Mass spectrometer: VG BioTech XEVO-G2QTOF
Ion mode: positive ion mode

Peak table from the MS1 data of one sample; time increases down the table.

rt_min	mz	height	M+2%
3.89	123.082	4.6e2	-
3.89	251.126	4.0e2	-
3.89	429.178	2.7e2	-
3.89	137.059	2.3e2	-
3.89	209.152	2.1e2	-
3.89	433.131	2.0e2	-
3.89	129.056	1.9e2	-
3.89	568.271	1.8e2	-
3.89	518.011	1.3e2	-
3.90	649.122	5.7e2	-
3.90	207.136	5.2e2	-
3.90	1275.232	4.1e2	-
3.90	110.021	2.3e2	-
3.90	432.259	2.2e2	-
3.90	295.107	2.0e2	-
3.90	438.232	1.7e2	-
3.90	1260.279	1.6e2	-
3.90	434.141	1.5e2	-
3.92	85.029	2.3e2	-
3.92	209.147	2.0e2	-
3.92	413.219	2.0e2	-
3.92	519.025	1.8e2	-
3.92	630.131	1.3e2	-
3.95	510.295	2.4e2	-
3.95	223.132	1.8e2	-
3.98	389.215	2.6e2	-
3.98	207.067	2.4e2	-
3.99	504.201	3.9e2	-
3.99	341.144	2.9e2	-
3.99	323.118	2.8e2	-
3.99	206.079	2.6e2	-
3.99	649.110	1.5e2	-
3.99	711.279	1.5e2	-
4.00	311.127	5.0e2	-
4.00	387.203	3.2e2	-
4.00	148.061	1.5e2	-
4.00	342.144	1.3e2	-
4.00	771.211	1.3e2	-
4.02	569.242	4.6e2	-
4.02	169.087	4.2e2	-
4.02	453.264	1.8e2	-
4.02	533.225	1.7e2	-
4.03	569.225	2.2e2	-
4.03	219.101	4.2e2	-
4.03	135.118	3.8e2	-
4.03	163.040	2.4e2	-
4.03	425.157	1.7e2	-
4.04	207.141	3.2e2	-
4.04	153.129	2.6e2	-
4.04	147.116	1.4e2	-
4.04	156.964	1.3e2	-
4.04	207.136	4.2e2	-
4.04	371.153	2.3e2	-
4.04	128.948	1.8e2	-
4.05	358.223	1.4e2	-
4.05	158.002	5.9e2	-
4.05	130.966	2.6e2	-
4.05	110.019	2.6e2	-
4.05	421.118	2.2e2	-
4.05	129.125	2.0e2	-
4.05	112.019	1.7e2	-
4.05	125.095	1.4e2	-
4.05	202.951	1.3e2	-
4.06	501.174	1.9e2	-
4.06	151.111	1.5e2	-
4.06	425.171	1.4e2	-
4.06	182.190	5.3e2	-
4.06	177.054	4.0e2	-
4.06	387.199	2.0e2	-
4.10	434.273	5.4e2	-
4.10	573.370	3.2e2	-
4.10	167.105	2.0e2	-
4.10	253.145	1.8e2	-
4.11	227.166	5.5e2	-
4.11	191.143	3.6e2	-
4.11	755.353	3.3e2	-
4.11	754.337	3.2e2	-
4.11	933.261	2.4e2	-
4.11	481.110	2.0e2	-
4.11	432.260	1.5e2	-
4.11	211.132	1.5e2	-
4.11	139.113	1.4e2	-
4.11	85.026	1.3e2	-
4.12	209.150	4.5e2	-
4.12	591.385	3.2e2	-
4.12	411.330	2.4e2	-
4.12	309.120	1.8e2	-
4.13	633.128	4.6e2	-
4.13	427.167	2.0e2	-
4.13	329.253	1.6e2	-
4.13	197.116	1.3e2	-
4.14	233.117	4.6e2	-
4.14	163.112	1.7e2	-
4.14	205.118	1.7e2	-
4.14	133.101	1.4e2	-
4.15	463.124	2.9e2	-
4.16	186.955	2.2e2	-
4.16	171.992	1.9e2	-
4.16	317.055	1.8e2	-
4.16	119.084	1.3e2	-
